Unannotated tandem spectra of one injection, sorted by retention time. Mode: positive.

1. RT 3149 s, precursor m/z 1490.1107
732.6624;96
733.6313;84
746.6486;12
747.6871;14
758.6296;100
759.6421;99
772.7171;12
773.6758;17
915.7775;4
916.6935;7
941.6428;5
942.7137;7
1432.2299;10

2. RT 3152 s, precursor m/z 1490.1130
732.6097;82
746.6373;14
758.6406;100
772.6521;13
915.7139;5
941.8148;6
1431.0787;4

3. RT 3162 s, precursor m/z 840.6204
541.3666;4
579.3395;12
589.4479;3
629.6685;4
635.4640;7
653.6840;9
654.6268;13
655.5995;100
699.5286;5
780.5953;3
781.6055;5
782.6230;64
785.5864;6
822.7217;7

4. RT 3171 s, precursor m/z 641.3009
249.2692;6
267.1703;85
339.9784;40
622.6147;4
624.1783;100

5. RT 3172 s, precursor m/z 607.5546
135.0232;10
149.0632;10
151.0854;9
247.2094;21
248.2137;19
265.2243;100
266.2444;97
267.2361;49
268.2319;34
321.2713;15
322.2755;21
532.6094;23
550.5459;10
551.4182;14

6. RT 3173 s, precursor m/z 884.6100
310.0138;9
478.4928;9
502.4166;35
503.5241;8
504.4603;13
628.3732;20
629.4537;6
699.5917;8
824.5122;100
825.5961;15
826.7218;7
849.8224;11
866.8563;32
867.7534;11

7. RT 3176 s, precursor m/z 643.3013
267.1865;60
268.3279;26
269.3037;18
340.0190;13
341.0256;8
341.9834;23
623.3162;4
624.6013;12
626.2156;100

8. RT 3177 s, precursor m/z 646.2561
363.2255;8
532.6788;6
533.5117;5
558.6962;6
587.6186;11
588.4468;17
589.6022;9
590.5001;5
603.4343;6
604.7317;5
610.7272;19
627.5408;48
628.6198;100
629.5690;20

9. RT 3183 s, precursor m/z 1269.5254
631.6054;26
732.7797;16
741.8511;16
756.6843;20
758.6323;96
759.8298;100
780.6992;20
1011.9324;25
1164.7388;18
1209.0692;19
1209.9719;22
1222.2327;23
1251.3977;51
1261.0614;63

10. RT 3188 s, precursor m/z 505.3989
95.0852;71
97.1013;48
108.8603;38
109.1012;80
123.1165;99
127.1526;36
137.1338;41
151.1505;40
332.2177;35
410.3737;34
414.7231;34
446.3974;56
449.3918;69
487.4511;100

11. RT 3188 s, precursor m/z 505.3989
415.6937;5
433.5202;12
445.5302;8
446.4859;10
447.4906;12
448.7333;5
449.4694;22
451.5233;15
459.3061;5
463.0161;4
469.5316;12
487.5119;100
488.3975;35
497.1977;10

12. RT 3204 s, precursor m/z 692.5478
184.0734;100
185.0770;20
186.0779;8
692.5555;25

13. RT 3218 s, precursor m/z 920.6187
283.0855;24
287.0022;40
639.7486;48
735.7398;47
749.6753;46
780.6698;47
797.9197;26
833.4860;27
860.6938;45
861.7150;38
862.7323;63
885.7802;28
902.9340;100
903.8586;52

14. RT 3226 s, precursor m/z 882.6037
184.0731;100
207.9987;9
255.2318;41
256.2349;30
257.2374;12
283.2631;34
284.2669;34
285.2726;15
308.0039;16
385.3331;8
478.3325;11
502.3279;43
504.3442;28
795.4911;63

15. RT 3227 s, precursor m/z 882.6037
255.2068;24
283.3085;17
502.3840;18
504.3958;24
540.9632;15
541.6740;15
600.2536;24
602.4773;14
626.2550;15
795.5317;81
822.6981;100
823.7142;45
847.8464;18
864.8129;30

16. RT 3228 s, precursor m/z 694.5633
184.0733;100
185.0770;26
186.0777;12

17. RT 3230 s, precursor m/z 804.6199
95.0854;3
124.9998;3
146.9820;24
184.0733;100
193.0367;3
313.2747;5
457.2020;4
599.5031;4
605.5507;6
621.4852;32
649.5198;6

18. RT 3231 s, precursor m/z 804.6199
183.9952;6
605.6202;82
619.7028;6
621.5718;15
649.5685;61
663.6297;4
744.6745;6
745.5558;74
746.6443;100
761.5047;10
786.8583;6

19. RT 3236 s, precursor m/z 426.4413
170.1328;53
198.2159;13
268.3184;24
296.3666;100
329.2653;4
366.3304;16
368.4285;5
390.3488;3
409.4834;39

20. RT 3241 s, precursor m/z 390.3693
95.0011;12
123.1414;27
279.1576;10
280.2977;18
292.3446;100
294.1173;13
306.2593;14
313.2359;12
330.1527;25
334.6772;9
354.4200;15
355.4261;8
372.3831;89
373.2477;44

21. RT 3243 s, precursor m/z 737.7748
146.9821;6
184.0733;13
361.2737;4
362.2761;5
368.3890;55
369.3921;100
370.3957;53
387.2894;7
388.2925;8
639.4443;3

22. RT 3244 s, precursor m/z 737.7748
350.2302;4
351.2317;4
368.4295;50
369.3965;100
370.3736;49
376.2445;9
377.2401;7
679.4957;6
719.5565;4

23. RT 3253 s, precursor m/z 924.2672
149.0450;14
221.0847;7
223.0637;16
225.0430;9
266.9989;16
281.0514;29
285.0099;30
286.9898;10
299.0618;21
341.0179;45
355.0699;100
359.0285;37
415.0360;5
429.0887;12

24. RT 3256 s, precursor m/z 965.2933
538.6651;100
539.6536;88
540.6844;55
583.6575;23
640.0585;23
704.6251;38
721.8672;18
745.7769;19
780.9276;24
793.7536;19
834.6476;26
929.8842;26
946.6741;34
947.9148;35

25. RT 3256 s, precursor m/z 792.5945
184.0147;54
606.6960;4
607.6523;13
651.6020;100

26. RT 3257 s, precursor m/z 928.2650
355.0590;17
356.0884;14
357.0535;25
358.0209;10
359.0622;9
371.1063;9
373.1039;13
429.0580;16
430.0798;23
431.0770;44
432.0685;22
433.1048;18
447.1228;9
893.0972;100

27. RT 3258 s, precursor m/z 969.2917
407.1300;34
633.7523;35
786.7236;30
806.7288;55
811.4349;39
821.2202;29
910.8029;47
915.8763;29
933.8969;41
938.0366;30
950.9694;82
952.1091;100
953.2186;29
954.2614;54

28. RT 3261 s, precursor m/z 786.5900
184.0051;100
184.9732;19
185.9508;5
727.6269;3

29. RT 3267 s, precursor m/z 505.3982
280.9574;15
283.0540;20
415.2124;6
417.1063;11
431.4513;6
433.4143;17
445.4262;7
447.3836;7
449.3807;11
469.4310;10
486.5746;11
487.5398;100
488.4184;30
497.0513;6

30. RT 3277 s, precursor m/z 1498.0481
731.6266;26
732.6859;57
733.6299;6
746.6614;12
748.6698;13
749.6322;26
750.6799;14
766.6087;100
767.6557;44
780.6714;19
793.7531;9
949.7946;25
950.7490;60
1498.0634;6

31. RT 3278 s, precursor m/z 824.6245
184.0109;37
613.6492;9
625.5402;51
638.6443;12
639.6186;100
641.4664;9
726.6083;10
742.6438;49
762.6617;9
764.6817;8
765.5422;50
766.6841;69
806.7313;29
807.7192;18

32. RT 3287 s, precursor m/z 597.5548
106.0640;72
218.2389;87
243.0217;82
291.0798;91
306.9117;94
331.2135;81
387.4303;89
432.4952;79
453.5482;82
545.3009;78
566.8618;89
587.2135;100

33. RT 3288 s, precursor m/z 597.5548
273.3139;4
355.2878;4
507.6983;7
533.6864;4
537.4151;15
539.5782;25
541.5072;11
553.6216;6
561.7515;9
562.6246;9
569.7012;4
578.6528;29
579.6135;100
580.5326;71

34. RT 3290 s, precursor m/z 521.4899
353.3439;3
413.4380;6
431.4433;66
447.4649;5
449.4260;100
467.4183;20
503.4918;5

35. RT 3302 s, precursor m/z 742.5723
183.9904;100
502.3604;9
601.5695;16
682.5589;11
683.5266;5

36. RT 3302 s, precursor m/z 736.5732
184.0734;100
185.0771;25
186.0778;10

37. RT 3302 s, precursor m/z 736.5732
184.0096;100
185.0138;29
186.0106;11
378.4077;4

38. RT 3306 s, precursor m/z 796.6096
183.9924;100
184.9669;17
753.5373;16

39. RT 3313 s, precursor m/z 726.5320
361.2817;22
362.2676;36
363.2873;21
364.2622;88
365.2632;100
366.2476;41
601.5490;11
602.6213;4
667.6110;7
707.5732;21
708.5719;32

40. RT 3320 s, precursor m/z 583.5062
149.0753;5
203.2401;11
261.2182;5
267.2144;5
269.3000;16
277.2251;6
279.2651;100
285.2151;15
287.2287;5
425.4836;6
491.5314;12
509.5705;9
527.5424;6
565.6125;33

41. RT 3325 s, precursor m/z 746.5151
120.9662;8
145.9980;4
164.0085;23
184.0734;100
185.0770;13
186.0779;3
279.2684;5
386.2437;4
463.2224;10
583.5093;6
605.4907;26
703.4677;60
746.5087;16

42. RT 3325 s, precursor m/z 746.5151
184.0209;31
185.0042;5
386.2930;7
481.3218;4
605.6003;17
623.6115;7
703.5918;100

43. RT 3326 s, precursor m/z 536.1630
147.0660;14
149.0452;47
167.0558;6
221.0848;14
223.0642;10
225.0433;3
239.0956;4
281.0517;100
299.0622;69
326.9665;12
341.0184;15
344.9771;16
359.0293;11
415.0378;52

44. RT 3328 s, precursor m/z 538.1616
147.0657;28
149.0449;84
151.0417;24
221.0846;17
281.0515;84
282.0517;42
283.0486;100
299.0615;64
300.0624;32
301.0590;73
328.9641;21
343.0159;18
346.9744;28
417.0350;60

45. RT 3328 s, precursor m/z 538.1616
281.1117;14
282.0997;9
283.0819;16
299.0969;3
301.0711;4
504.2738;8
505.2027;52
520.2322;22
521.1959;100
521.8201;3

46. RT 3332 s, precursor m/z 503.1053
147.0657;32
149.0449;100
167.0556;11
221.0845;27
239.0951;8
281.0513;92
299.0616;61
326.9658;30
341.0177;23
344.9765;38
359.0287;17
415.0370;49

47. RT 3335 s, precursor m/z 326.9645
110.9949;12
125.0836;11
136.8958;27
175.0390;19
194.0794;12
195.1997;16
232.2770;14
251.0238;100
265.3135;11
266.1773;12
267.0702;60
268.1184;13
308.2578;35
309.1985;59

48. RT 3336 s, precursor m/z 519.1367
147.0657;17
149.0449;60
167.0553;9
221.0847;12
223.0634;8
225.0426;5
239.0951;3
281.0512;100
299.0616;68
326.9660;15
341.0174;15
344.9763;24
359.0281;10
415.0372;22

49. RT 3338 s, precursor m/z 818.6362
184.0421;63
552.5126;8
633.7831;17
677.6699;5
758.9603;6
759.7161;34
760.7175;100

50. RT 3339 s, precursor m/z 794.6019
183.9910;100
734.5900;10
735.5601;5

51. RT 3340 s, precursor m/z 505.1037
147.0658;32
149.0450;100
151.0417;28
221.0847;23
281.0513;55
282.0517;21
283.0485;63
299.0620;37
300.0626;17
301.0594;43
328.9634;26
343.0155;18
346.9741;36
417.0348;57

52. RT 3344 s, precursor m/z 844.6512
97.1015;3
146.9819;19
184.0735;100
269.7851;3
308.3210;3
320.0456;4
321.1616;3
348.3195;3
391.4790;3
639.5604;9
660.5506;4
661.5458;20
785.5348;21

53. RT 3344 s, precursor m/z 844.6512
183.9961;4
659.5571;14
661.6091;5
784.5427;23
785.6075;100
786.6827;66
826.7755;7

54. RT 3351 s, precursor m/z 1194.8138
563.3102;26
619.3828;29
675.4651;45
729.2862;89
731.5378;64
784.4137;17
785.3743;100
787.6010;14
840.8212;32
841.4865;76
843.5751;14
897.4567;48
899.6842;13
953.4673;13

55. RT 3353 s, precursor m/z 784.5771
184.0382;6
599.6601;3
600.6616;18
601.6561;10
723.6823;9
724.6607;100
725.5800;54

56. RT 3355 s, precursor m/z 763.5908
184.0255;100
185.0073;37
186.0098;25

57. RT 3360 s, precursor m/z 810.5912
125.0000;3
146.9821;37
184.0735;100
604.5394;14
605.5421;6
625.5175;4
626.5205;22
627.5247;10
750.5144;5

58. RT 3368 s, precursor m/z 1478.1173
600.6432;4
650.5386;5
692.6960;19
717.7296;8
718.6896;98
732.6638;25
760.6453;100
762.7543;7
774.7867;17
786.6626;9
788.6432;5
800.7507;5
943.5521;15
1134.7683;5

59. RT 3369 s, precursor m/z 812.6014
183.9831;100
184.9536;17
207.9052;4
605.6023;4
627.6057;4
628.5922;3
714.6631;3
725.5245;4
751.5367;4
752.5775;22
753.5712;5

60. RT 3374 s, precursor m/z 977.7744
538.6577;100
607.9727;3
769.7403;4
783.9564;5
789.6243;4
792.5213;4
795.8094;6
809.7588;4
845.9866;4
897.3967;4
917.4446;4
950.4547;4
959.9850;10
960.9896;7

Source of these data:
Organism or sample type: Homo sapiens
Instrument: LTQ Orbitrap Velos
Study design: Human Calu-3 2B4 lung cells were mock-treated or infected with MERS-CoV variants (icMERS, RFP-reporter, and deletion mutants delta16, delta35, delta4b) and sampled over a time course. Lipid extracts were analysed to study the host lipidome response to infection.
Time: 18 hours
Treatment: MERS-CoV delta4b mutant infection
Method: lipidomics, positive mode
Material: Calu-3 2B4 cells
Study: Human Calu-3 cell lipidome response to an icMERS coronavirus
